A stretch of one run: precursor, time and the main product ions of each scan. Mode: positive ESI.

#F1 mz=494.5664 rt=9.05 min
strong (>30%): 492.542 494.565
medium (5-30%): 171.892 226.951 318.799 397.765 414.809 423.339 424.350 427.030 437.225 446.718 485.818 491.298

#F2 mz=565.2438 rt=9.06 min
strong (>30%): 565.243
medium (5-30%): 226.952 294.953 343.097 362.930 491.207 493.267 504.248 505.274 521.248 537.248 539.274 545.384 562.864

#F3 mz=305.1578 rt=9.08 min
strong (>30%): 303.106 305.157
medium (5-30%): 113.062 149.015 213.165 224.058 227.194 238.915 240.903 260.886 261.083 285.096 285.221 303.144

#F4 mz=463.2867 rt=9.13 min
strong (>30%): 219.134 242.286 280.898 327.950 332.137 385.228 393.205 400.205 421.202 452.279 461.284 463.284

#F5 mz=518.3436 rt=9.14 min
strong (>30%): 191.025 226.957 270.308 314.846 325.059 328.203 330.258 365.105 395.240 408.763 432.286 472.764 485.297 516.508

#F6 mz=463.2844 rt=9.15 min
strong (>30%): 171.071 214.248 226.942 242.290 256.947 260.954 262.919 294.938 325.070 341.172 348.136 393.228 393.844 461.759

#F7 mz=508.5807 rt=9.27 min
strong (>30%): 508.583
weak (<5%): 210.113 215.055 226.945 284.296 284.331 305.992 327.209 329.228 397.900 427.393 463.296 505.199 506.539

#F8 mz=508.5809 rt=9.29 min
strong (>30%): 508.580
medium (5-30%): 189.123 226.953 385.245 460.767 489.311
weak (<5%): 179.105 243.216 256.293 270.315 284.296 306.891 357.132 475.307

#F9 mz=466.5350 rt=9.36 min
strong (>30%): 466.533
medium (5-30%): 463.281
weak (<5%): 179.108 187.057 240.261 240.882 243.117 270.017 283.184 329.253 429.935 447.833 463.788 464.304

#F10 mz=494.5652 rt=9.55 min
strong (>30%): 494.565
medium (5-30%): 226.953 254.881 492.543
weak (<5%): 144.069 158.965 232.116 243.291 288.927 294.936 361.236 428.038 455.349 456.310

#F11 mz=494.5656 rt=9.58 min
strong (>30%): 494.567
medium (5-30%): 224.923 226.952 282.317 463.274 463.780 492.546
weak (<5%): 158.972 184.905 324.367 350.338 400.138 409.141 447.294

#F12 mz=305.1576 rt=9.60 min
strong (>30%): 305.155
medium (5-30%): 132.990 140.894 158.966 187.054 199.062 243.179 297.064 303.110 303.198
weak (<5%): 99.060 197.124 238.908 303.157

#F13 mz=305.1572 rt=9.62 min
strong (>30%): 305.156
medium (5-30%): 184.885 217.936 303.102
weak (<5%): 141.121 158.962 212.157 212.854 235.109 270.881 277.890 303.144 303.179 303.223

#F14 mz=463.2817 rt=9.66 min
strong (>30%): 155.066 183.101 195.118 226.951 240.209 242.283 256.954 385.289 389.072 393.213 460.229

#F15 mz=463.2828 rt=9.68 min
strong (>30%): 445.407 463.289
medium (5-30%): 110.104 127.151 228.958 259.952 325.066 328.932 331.315 382.228 389.213 393.200 403.229 461.374

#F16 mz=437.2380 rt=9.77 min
strong (>30%): 437.236
medium (5-30%): 121.069 129.985 177.110 188.940 233.230 265.964 371.189 390.274 398.229 413.655 419.342 434.290 435.270

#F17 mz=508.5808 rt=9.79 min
strong (>30%): 508.579
medium (5-30%): 166.088 200.954 226.958 256.302 306.895 373.217
weak (<5%): 133.092 281.258 284.324 374.886 428.920 499.344 506.314

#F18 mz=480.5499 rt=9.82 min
strong (>30%): 480.548
medium (5-30%): 136.107 275.275 341.238 437.233 441.331 442.300 442.362 478.267
weak (<5%): 208.949 226.951 254.287 419.329 465.526

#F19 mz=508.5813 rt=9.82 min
strong (>30%): 508.579
medium (5-30%): 165.011 242.280 354.384 393.015 437.231 441.326 486.279 492.579 499.374 505.386 506.773
weak (<5%): 256.300 352.226

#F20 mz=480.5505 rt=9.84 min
strong (>30%): 480.550
medium (5-30%): 441.333
weak (<5%): 221.133 241.185 242.277 338.073 351.192 397.142 404.073 412.975 413.040 442.336 464.518 477.784

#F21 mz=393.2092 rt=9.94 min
strong (>30%): 393.208
medium (5-30%): 209.828 222.945 226.944 227.026 349.303 358.205 375.353 391.261 391.305

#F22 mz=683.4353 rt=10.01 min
strong (>30%): 683.429
medium (5-30%): 83.904 226.959 273.133 280.900 365.131 428.235 480.541 481.872 512.314 545.099 614.544 678.838 681.429

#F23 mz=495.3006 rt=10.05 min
strong (>30%): 495.300
medium (5-30%): 226.950
weak (<5%): 123.039 158.964 254.280 265.023 294.939 329.390 475.331 480.480 492.793 493.238 493.548 493.766

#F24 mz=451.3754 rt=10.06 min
strong (>30%): 451.374
medium (5-30%): 191.113 306.807 343.123 372.973 413.262 414.266 419.267 448.274 448.701 449.026 449.234 449.287

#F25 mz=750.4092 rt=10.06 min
strong (>30%): 709.379 710.380 711.378
medium (5-30%): 159.969 200.948 388.852 413.266 623.379 695.326 696.346 712.377 746.849 747.855 750.409

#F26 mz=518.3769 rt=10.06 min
strong (>30%): 305.132 361.192 451.373 473.311 474.327
medium (5-30%): 243.126 249.062 306.139 417.253 452.380 486.291 503.301 515.396 515.812

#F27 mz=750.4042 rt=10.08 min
strong (>30%): 709.379 710.379 711.375
medium (5-30%): 158.967 226.949 362.921 409.181 654.869 693.346 694.348 709.222 712.380 746.854 747.841

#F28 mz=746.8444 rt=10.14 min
strong (>30%): 709.382
medium (5-30%): 226.951 271.075 693.358 695.357 710.381 711.379 746.838
weak (<5%): 186.097 388.884 403.805 474.932 566.856 722.135

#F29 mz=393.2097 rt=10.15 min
strong (>30%): 393.211
medium (5-30%): 83.978 149.022 189.082 226.948 256.960 325.217 328.221 374.170

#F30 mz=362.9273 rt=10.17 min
strong (>30%): 158.966 226.950
medium (5-30%): 149.027 151.994 217.120 219.107 227.954 275.031 293.921 298.246 361.106 361.145 361.182 361.236

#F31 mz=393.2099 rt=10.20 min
strong (>30%): 393.208
medium (5-30%): 158.959 175.949 273.706 275.199 320.878 324.944 326.057 362.198 372.854 388.228 391.163 391.195
weak (<5%): 167.034

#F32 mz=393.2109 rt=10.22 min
strong (>30%): 393.210
medium (5-30%): 130.931 130.961 196.128 227.949 261.163 298.257 358.194 391.137
weak (<5%): 158.962 184.105 226.955 299.096 379.351

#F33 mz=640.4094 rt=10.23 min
strong (>30%): 265.965 283.263 284.272 640.406
medium (5-30%): 163.000 193.121 216.912 268.072 363.131 369.989 570.321 588.926 638.548 638.684

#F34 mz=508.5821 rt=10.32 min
strong (>30%): 508.579
medium (5-30%): 505.331
weak (<5%): 139.077 249.920 259.115 270.310 288.162 303.915 374.223 433.760 438.186 442.291 465.161 506.559

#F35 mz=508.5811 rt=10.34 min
strong (>30%): 508.581
medium (5-30%): 467.345
weak (<5%): 158.967 171.065 245.104 270.321 306.894 308.965 323.095 371.161 439.162 443.292 463.235 506.561

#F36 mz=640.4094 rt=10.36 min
strong (>30%): 159.972 193.120 226.951 271.147 432.911 569.315 571.355 637.398 637.470 638.656 640.414
medium (5-30%): 226.181 237.122 467.361

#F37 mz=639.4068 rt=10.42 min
strong (>30%): 639.409
medium (5-30%): 158.961 179.169 227.948 232.997 255.234 283.260 370.974 409.384 522.598 530.764 550.267 637.356 637.395

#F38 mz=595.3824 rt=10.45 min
strong (>30%): 595.380
medium (5-30%): 200.101 252.877 367.101 388.850 433.259 456.837 457.833 458.932 459.905 491.399 525.292 526.297 593.503

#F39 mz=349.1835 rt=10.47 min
strong (>30%): 349.181
medium (5-30%): 112.048 160.131 347.131 347.175

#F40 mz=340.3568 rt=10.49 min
strong (>30%): 340.357
medium (5-30%): 160.841 338.317
weak (<5%): 135.000 201.937 249.262 262.309 271.074 296.293 298.242 338.100 338.815

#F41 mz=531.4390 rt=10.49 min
strong (>30%): 531.437
medium (5-30%): 140.142 144.934 226.948 261.137 335.253 359.162 363.160 395.192 399.277 465.207 517.317 529.318 529.385

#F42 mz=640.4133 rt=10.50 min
strong (>30%): 640.406
medium (5-30%): 158.961 163.152 193.115 202.076 231.167 283.257 284.262 299.353 311.306 409.372 513.950 569.305 620.063

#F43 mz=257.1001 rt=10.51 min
strong (>30%): 257.099
medium (5-30%): 78.021 115.960 130.080 133.085 172.090 181.081 189.090 228.086 233.030 239.149 255.081 255.176
weak (<5%): 203.891

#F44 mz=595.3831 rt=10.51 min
strong (>30%): 595.382
medium (5-30%): 149.131 153.053 158.962 226.948 287.143 320.866 388.842 525.288 526.289 531.433 547.269 592.384 593.387

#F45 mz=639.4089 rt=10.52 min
strong (>30%): 639.407
medium (5-30%): 158.967 226.948 229.148 242.923 283.259 300.212 301.172 311.295 436.850 527.842 569.315 637.364 637.452

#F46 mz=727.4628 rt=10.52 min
strong (>30%): 727.458
medium (5-30%): 184.891 226.951 242.940 252.871 359.272 430.915 456.828 471.017 603.323 657.395 685.431 723.512 725.429

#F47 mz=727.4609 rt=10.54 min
strong (>30%): 727.463
medium (5-30%): 227.957 241.213 252.887 269.956 311.219 320.865 460.990 540.922 592.848 685.432 712.768 725.391 725.432

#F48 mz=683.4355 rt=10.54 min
strong (>30%): 683.434
medium (5-30%): 158.968 176.137 217.074 226.955 252.871 264.198 334.158 346.790 388.852 441.296 495.903 613.333 680.477

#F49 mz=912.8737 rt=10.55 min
strong (>30%): 494.565 495.570
medium (5-30%): 226.954 242.925 292.946 354.808 441.294 442.291 480.562 496.566 497.575 599.712 711.770 810.759

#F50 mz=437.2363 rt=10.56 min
strong (>30%): 437.236
medium (5-30%): 142.069 148.988 174.998 184.889 226.271 228.158 230.086 232.972 267.267 320.862 351.106 434.294 435.208

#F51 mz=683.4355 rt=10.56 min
strong (>30%): 683.435
medium (5-30%): 136.084 252.889 430.905 457.850 516.255 558.067 595.367 597.326 598.328 617.366 646.377 656.455 681.417

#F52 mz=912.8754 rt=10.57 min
strong (>30%): 494.565 495.567
medium (5-30%): 226.948 228.958 430.915 441.299 496.566 497.548
weak (<5%): 287.902 419.235 441.361 492.557 509.562 624.926

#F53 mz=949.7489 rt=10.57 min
strong (>30%): 531.437
medium (5-30%): 226.952 252.880 265.961 268.962 375.958 388.844 441.291 477.267 532.443 533.297 554.912 685.937 947.592

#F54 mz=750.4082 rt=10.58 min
strong (>30%): 709.377 710.384 711.379
medium (5-30%): 693.345 712.384
weak (<5%): 226.952 296.911 653.310 695.344 696.346 713.377 746.844 747.843 748.846

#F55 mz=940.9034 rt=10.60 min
strong (>30%): 226.950 522.596
medium (5-30%): 158.962 162.997 174.934 294.939 351.852 401.939 430.914 469.359 498.899 523.599 524.598 702.882

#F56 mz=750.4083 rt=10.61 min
strong (>30%): 709.378 710.383 711.377
medium (5-30%): 693.345 694.354 695.348 712.379 713.382 746.844 747.845 750.398
weak (<5%): 158.965 226.951 495.569

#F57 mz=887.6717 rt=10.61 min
strong (>30%): 441.294 442.301 469.365
medium (5-30%): 158.962 430.907 443.307 444.316 466.531 467.533 470.361 494.558 531.421 591.258 815.535

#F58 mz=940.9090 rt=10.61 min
strong (>30%): 522.594 523.600
medium (5-30%): 158.966 226.953 265.970 402.158 430.920 442.303 470.364 495.577 524.604 525.598 770.845 878.670

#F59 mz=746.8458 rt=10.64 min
strong (>30%): 709.379 710.383
medium (5-30%): 158.961 226.949 252.878 441.301 693.334 694.347 711.373 743.427 746.840
weak (<5%): 405.864 709.478 713.543

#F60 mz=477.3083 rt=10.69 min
strong (>30%): 135.001 177.105 204.958 238.242 243.937 259.035 273.097 303.223 430.438 446.281 474.330 474.371 475.252 477.311

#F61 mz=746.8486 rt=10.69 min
strong (>30%): 709.378 710.382
medium (5-30%): 108.081 135.004 200.963 226.950 265.961 524.819 693.335 704.096 711.376 743.430 744.845 746.854

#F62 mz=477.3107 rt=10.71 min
strong (>30%): 228.264 459.276 474.341 475.303 477.315
medium (5-30%): 149.025 180.967 196.999 203.067 364.889 441.806 442.769 446.269 457.331

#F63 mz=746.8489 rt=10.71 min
strong (>30%): 709.380
medium (5-30%): 200.954 226.955 230.926 336.932 362.924 449.196 469.917 683.445 710.385 711.389 743.460 744.830 746.846

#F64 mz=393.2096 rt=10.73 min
strong (>30%): 393.209
medium (5-30%): 123.123 158.964 189.014 202.023 216.924 226.950 324.787 362.214 391.156 391.204 391.292
weak (<5%): 149.020 162.997

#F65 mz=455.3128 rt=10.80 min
strong (>30%): 455.313
medium (5-30%): 226.244 236.999 245.088 245.163 246.099 254.282 282.314 306.901 320.860 413.290 452.419 453.241 453.289

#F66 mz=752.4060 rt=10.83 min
strong (>30%): 709.379 710.383 711.373
medium (5-30%): 179.046 226.954 227.959 233.096 315.061 325.062 683.422 712.380 748.796 749.433 750.485

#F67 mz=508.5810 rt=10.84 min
strong (>30%): 508.581
medium (5-30%): 256.296 441.296 506.574
weak (<5%): 199.094 215.087 226.951 239.956 254.284 298.336 425.173 442.311 442.865 506.812

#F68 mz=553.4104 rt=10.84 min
strong (>30%): 472.371 551.353 553.407
medium (5-30%): 171.115 183.114 185.135 267.212 270.197 336.239 458.357 459.364 473.365 550.308 550.632

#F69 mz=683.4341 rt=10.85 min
strong (>30%): 683.433
medium (5-30%): 158.963 178.972 226.950 244.130 265.958 359.102 476.823 522.633 613.335 615.370 669.502 680.484 681.406

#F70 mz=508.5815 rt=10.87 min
strong (>30%): 508.581
medium (5-30%): 441.297 506.559
weak (<5%): 211.029 228.227 271.328 284.868 289.790 317.217 406.229 413.238 437.236 441.342 442.303

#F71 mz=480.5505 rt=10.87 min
strong (>30%): 480.549
medium (5-30%): 118.974 129.879 150.020 239.085 254.280 273.236 283.161 398.269 439.271 441.302 442.300 473.020 477.485

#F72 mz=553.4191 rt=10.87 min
strong (>30%): 472.370 551.353 553.411
medium (5-30%): 145.100 177.166 205.157 206.162 212.132 218.166 336.247 460.368 473.370 550.628 551.627

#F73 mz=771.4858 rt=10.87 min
strong (>30%): 158.961 226.950 771.487
medium (5-30%): 228.974 252.883 295.948 362.925 430.910 459.210 498.902 566.891 634.876 767.534 769.460

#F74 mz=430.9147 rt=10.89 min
strong (>30%): 226.952
medium (5-30%): 91.000 133.080 141.169 149.027 155.962 158.961 227.947 261.102 365.249 415.267 428.743 429.234 429.315

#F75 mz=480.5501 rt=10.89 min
strong (>30%): 441.295 480.546
medium (5-30%): 141.181 165.079 219.204 223.174 247.303 248.136 254.284 255.294 415.243 442.296 477.397 478.318

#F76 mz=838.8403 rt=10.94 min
strong (>30%): 226.950 362.925 430.914 566.888 634.877 702.869
medium (5-30%): 265.963 295.127 498.898 567.893 673.897 770.850 835.568 838.837

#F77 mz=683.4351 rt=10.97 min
strong (>30%): 683.437
medium (5-30%): 150.130 158.964 173.097 226.952 265.964 363.935 381.190 495.969 525.303 613.359 679.429 681.402 681.471

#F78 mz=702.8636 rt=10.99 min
strong (>30%): 158.965 226.952 430.910
medium (5-30%): 111.004 159.965 221.972 294.942 362.926 498.897 566.894 626.898 654.901 700.461 702.858

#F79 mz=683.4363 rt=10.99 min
strong (>30%): 683.434
medium (5-30%): 101.101 129.990 171.060 175.955 226.952 242.079 305.164 363.254 363.925 413.224 613.333 649.914 681.467

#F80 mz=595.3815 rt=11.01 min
strong (>30%): 595.381
medium (5-30%): 155.066 215.093 226.950 252.878 282.322 362.929 441.337 457.867 498.939 525.292 528.675 593.384 593.461

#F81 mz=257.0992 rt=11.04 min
strong (>30%): 257.100
medium (5-30%): 145.088 187.060 188.109 189.085 197.102 239.140 255.116 255.172

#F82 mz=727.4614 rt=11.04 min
strong (>30%): 727.459
medium (5-30%): 158.984 226.945 252.877 291.235 297.165 301.161 320.862 420.875 524.832 660.878 685.451 725.441 725.613

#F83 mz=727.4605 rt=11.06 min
strong (>30%): 727.459
medium (5-30%): 226.955 320.866 321.859 356.350 362.930 476.497 494.567 659.349 685.425 705.253 723.516 723.576 725.412

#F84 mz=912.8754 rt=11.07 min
strong (>30%): 494.563 495.571
medium (5-30%): 130.990 132.984 184.886 226.953 353.209 362.923 481.563 482.521 483.531 494.735 496.575 631.249

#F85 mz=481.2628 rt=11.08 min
strong (>30%): 441.299 481.260
medium (5-30%): 116.113 181.095 209.040 254.151 273.025 282.321 439.141 442.303 466.532 479.241 479.334 479.465

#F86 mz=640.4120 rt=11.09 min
strong (>30%): 226.953 569.317 640.415
medium (5-30%): 156.079 202.957 250.159 277.231 300.968 365.931 441.313 563.502 571.323 593.727 620.690

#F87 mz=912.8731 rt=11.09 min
strong (>30%): 494.565 495.567
medium (5-30%): 226.951 243.939 439.154 439.512 496.571 709.822
weak (<5%): 228.949 382.427 430.158 480.548 537.932 597.959

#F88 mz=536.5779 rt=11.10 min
strong (>30%): 536.580
medium (5-30%): 171.120 173.081 226.950 265.961 284.290 285.298 326.334 453.783 469.327 482.520 492.542 494.539 534.837

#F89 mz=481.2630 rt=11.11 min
strong (>30%): 481.260
medium (5-30%): 129.999 173.862 265.964 331.170 432.779 441.297 441.346 445.512 464.519 478.496
weak (<5%): 158.969 284.287 446.272

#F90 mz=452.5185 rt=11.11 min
strong (>30%): 170.192 184.886 193.154 240.270 258.283 282.307 315.160 365.132 383.256 393.221 437.499 452.514
medium (5-30%): 247.090 265.953

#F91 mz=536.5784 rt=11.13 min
strong (>30%): 536.578
medium (5-30%): 122.096 226.952 265.964 284.292 456.326
weak (<5%): 108.079 282.311 326.346 399.218 453.783 492.542 520.577 534.561

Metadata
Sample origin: Cyanobacteria
Mass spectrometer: maXis
Preparation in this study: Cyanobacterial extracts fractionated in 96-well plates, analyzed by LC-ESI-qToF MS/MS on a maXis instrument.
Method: LC-ESI-qToF MS/MS, maXis
Data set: Cyanobacteria
MassIVE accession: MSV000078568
